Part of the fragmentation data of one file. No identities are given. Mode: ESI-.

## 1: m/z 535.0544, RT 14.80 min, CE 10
(535.1400 8)
(535.0532 999)

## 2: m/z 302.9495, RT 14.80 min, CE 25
(222.9920 136)
(194.9970 24)
(173.9943 48)
(172.9907 999)
(93.0338 58)

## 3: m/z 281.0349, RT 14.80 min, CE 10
(281.0345 999)
(234.9328 8)

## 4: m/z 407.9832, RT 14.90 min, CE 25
(213.0052 72)
(212.0016 999)
(172.9906 183)
(132.0445 49)
(113.0235 39)

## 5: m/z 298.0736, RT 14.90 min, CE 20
(298.0730 627)
(184.0048 132)
(169.0302 999)

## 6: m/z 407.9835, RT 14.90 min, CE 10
(407.9827 999)
(213.0055 35)
(212.0018 515)
(175.0242 17)
(172.9909 109)
(113.0237 14)

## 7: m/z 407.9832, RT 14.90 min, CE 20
(407.9825 43)
(213.0052 68)
(212.0015 999)
(172.9906 157)
(113.0235 31)

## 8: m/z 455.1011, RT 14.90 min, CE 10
(455.1001 999)
(219.0636 9)
(175.0240 5)

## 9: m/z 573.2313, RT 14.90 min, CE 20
(573.2298 999)
(515.2712 256)
(193.0351 20)
(175.0244 21)
(113.0240 15)

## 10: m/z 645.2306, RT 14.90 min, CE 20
(599.2236 999)
(511.1709 34)
(403.1974 27)
(304.9144 36)
(202.9871 37)

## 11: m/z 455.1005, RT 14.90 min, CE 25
(455.0998 999)
(279.1234 27)
(219.0633 68)
(197.0813 5)
(193.0346 10)
(175.0242 13)
(113.0237 37)
(85.0287 8)

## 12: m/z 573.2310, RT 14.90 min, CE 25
(573.2297 542)
(515.2711 999)
(193.0352 43)
(175.0242 23)
(113.0242 47)

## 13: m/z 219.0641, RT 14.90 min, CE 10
(219.0639 999)
(165.0532 12)

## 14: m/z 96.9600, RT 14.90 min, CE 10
(96.9599 999)
(78.9588 35)

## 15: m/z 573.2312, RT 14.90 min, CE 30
(573.2297 71)
(515.2711 999)
(193.0351 23)
(113.0243 38)
(101.0242 26)

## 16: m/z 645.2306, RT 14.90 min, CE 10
(645.2291 900)
(599.2237 999)

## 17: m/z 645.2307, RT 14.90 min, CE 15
(645.2295 107)
(599.2236 999)

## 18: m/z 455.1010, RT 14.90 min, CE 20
(455.1000 999)
(279.1233 16)
(219.0636 25)
(197.0812 6)
(193.0349 7)
(175.0245 12)
(113.0239 22)

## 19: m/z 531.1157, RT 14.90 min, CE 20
(531.1144 34)
(371.0047 36)
(355.0826 136)
(173.9940 43)
(172.9903 999)

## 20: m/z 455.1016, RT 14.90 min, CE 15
(455.1004 999)
(419.1336 10)
(397.1116 11)
(279.1230 6)
(279.0380 18)
(219.0639 26)
(197.0816 6)
(175.0246 13)
(113.0241 12)

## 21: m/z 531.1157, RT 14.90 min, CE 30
(173.9939 46)
(172.9903 999)
(113.0233 26)
(93.0334 26)

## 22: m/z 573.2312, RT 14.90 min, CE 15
(573.2298 999)
(515.2714 29)
(193.0349 6)
(175.0242 10)

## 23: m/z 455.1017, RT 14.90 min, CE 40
(455.1006 223)
(381.0637 28)
(359.0818 22)
(319.0867 26)
(253.0397 78)
(221.0797 71)
(219.0640 999)
(165.0533 141)
(147.0427 51)
(113.0243 27)

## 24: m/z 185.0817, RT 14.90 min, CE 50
(156.9548 92)
(143.0500 92)
(142.0420 999)
(140.9601 24)
(140.8994 28)
(126.9042 45)
(123.0807 31)
(121.0649 29)
(116.9278 53)
(99.9249 52)
(95.0494 33)
(94.9799 23)
(93.0341 229)
(79.9565 27)
(76.9693 32)
(69.0340 21)

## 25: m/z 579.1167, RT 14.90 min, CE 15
(579.1154 999)
(403.0834 5)

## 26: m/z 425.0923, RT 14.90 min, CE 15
(425.0912 999)
(407.1399 6)
(395.1707 7)
(294.8846 5)
(289.9755 5)
(288.9767 6)
(249.1135 6)
(193.0351 8)
(175.0247 16)
(113.0242 19)

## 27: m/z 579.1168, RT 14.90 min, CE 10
(579.1155 999)

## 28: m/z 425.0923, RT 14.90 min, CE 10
(425.0910 999)
(288.9764 5)
(175.0244 9)
(113.0242 7)

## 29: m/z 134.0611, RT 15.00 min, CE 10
(134.0609 999)
(134.0374 137)
(133.8732 11)

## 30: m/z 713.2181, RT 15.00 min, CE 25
(174.9560 999)
(146.9610 115)
(112.9855 85)

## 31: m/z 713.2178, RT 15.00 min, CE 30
(304.9143 26)
(174.9560 999)
(146.9611 263)
(112.9855 77)

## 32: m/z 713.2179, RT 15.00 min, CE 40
(304.9145 42)
(202.9878 24)
(174.9560 999)
(146.9611 993)
(118.9661 70)
(112.9855 49)

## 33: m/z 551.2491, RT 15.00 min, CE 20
(515.2712 999)
(113.0240 33)

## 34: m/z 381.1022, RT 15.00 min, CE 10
(381.1016 999)

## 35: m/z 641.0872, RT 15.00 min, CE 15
(641.0864 112)
(595.0805 999)
(419.0467 21)

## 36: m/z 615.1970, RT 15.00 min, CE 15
(615.1966 999)
(571.2065 344)
(75.0083 8)

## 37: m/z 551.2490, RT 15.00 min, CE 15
(515.2713 999)

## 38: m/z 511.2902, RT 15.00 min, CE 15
(511.2890 999)
(443.1005 5)
(193.0355 9)
(175.0249 11)
(113.0239 12)

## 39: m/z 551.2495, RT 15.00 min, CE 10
(515.2711 999)

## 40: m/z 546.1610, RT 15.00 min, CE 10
(546.1599 999)
(478.1723 557)
(410.9927 21)
(333.1717 45)
(315.1597 28)

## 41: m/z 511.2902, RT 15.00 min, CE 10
(511.2890 999)
(511.2174 29)
(511.0528 10)

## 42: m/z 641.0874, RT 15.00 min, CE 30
(595.0807 111)
(577.0705 25)
(419.0485 999)

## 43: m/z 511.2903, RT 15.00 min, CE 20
(511.2891 999)
(494.2621 11)
(443.0988 11)
(431.0983 9)
(335.1867 29)
(193.0352 23)
(175.0247 26)
(113.0244 34)

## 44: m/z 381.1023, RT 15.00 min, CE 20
(381.1018 999)
(301.1449 38)

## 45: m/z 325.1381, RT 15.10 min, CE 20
(258.1538 105)
(257.1502 999)
(239.1396 44)
(221.1290 20)
(145.0611 42)
(127.0505 21)

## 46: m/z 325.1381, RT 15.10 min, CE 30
(258.1538 105)
(257.1502 999)
(239.1397 172)
(213.1603 88)
(196.1528 23)
(195.1497 270)
(193.1339 38)
(172.9905 33)
(146.8828 26)
(146.0642 27)
(145.0611 609)
(128.1073 47)
(128.0345 51)
(127.0505 391)
(126.9041 32)

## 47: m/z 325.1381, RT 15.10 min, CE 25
(258.1538 106)
(257.1503 999)
(239.1397 104)
(213.1602 36)
(195.1497 55)
(193.1339 24)
(145.0611 185)
(127.0505 110)

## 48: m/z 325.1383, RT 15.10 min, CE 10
(325.1388 566)
(278.8529 21)
(258.1541 103)
(257.1505 999)

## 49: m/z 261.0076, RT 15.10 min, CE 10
(261.0075 999)
(181.0504 37)

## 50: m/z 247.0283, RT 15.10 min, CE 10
(247.0281 999)
(167.0710 18)

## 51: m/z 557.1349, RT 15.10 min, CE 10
(557.1336 999)
(477.1771 28)
(381.1017 87)

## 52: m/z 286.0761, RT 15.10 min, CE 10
(286.0756 999)
(270.9978 5)
(239.9032 14)
(219.0637 20)
(218.9823 35)
(206.1185 26)
(201.0227 28)
(156.8950 9)

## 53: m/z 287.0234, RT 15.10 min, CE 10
(287.0231 999)
(207.0660 7)

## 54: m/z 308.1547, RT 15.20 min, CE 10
(308.1538 999)
(262.0035 13)
(240.9283 6)
(174.9560 6)
(87.0086 6)

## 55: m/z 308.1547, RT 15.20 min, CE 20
(308.1539 999)
(278.1399 6)
(262.0036 34)
(229.0871 37)
(178.9490 12)
(174.9561 14)
(87.0086 11)

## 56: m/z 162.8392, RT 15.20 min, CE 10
(162.8390 999)
(118.9926 22)
(82.0297 13)

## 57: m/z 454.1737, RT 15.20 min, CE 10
(454.1731 999)
(454.0909 6)

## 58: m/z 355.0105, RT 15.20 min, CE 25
(355.0149 93)
(311.0245 41)
(288.0259 107)
(287.0225 999)
(227.0715 42)
(207.0655 51)
(180.0658 91)
(113.0235 61)

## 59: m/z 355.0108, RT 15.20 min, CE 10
(355.0128 603)
(288.0262 107)
(287.0229 999)
(180.0661 27)
(113.0237 25)

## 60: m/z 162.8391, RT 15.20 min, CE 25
(162.8391 999)
(147.0326 6)
(135.0450 8)
(119.0502 16)
(119.0137 10)
(118.9926 50)
(91.0188 10)
(82.0297 8)
(75.0031 7)

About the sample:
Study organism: Homo sapiens
Data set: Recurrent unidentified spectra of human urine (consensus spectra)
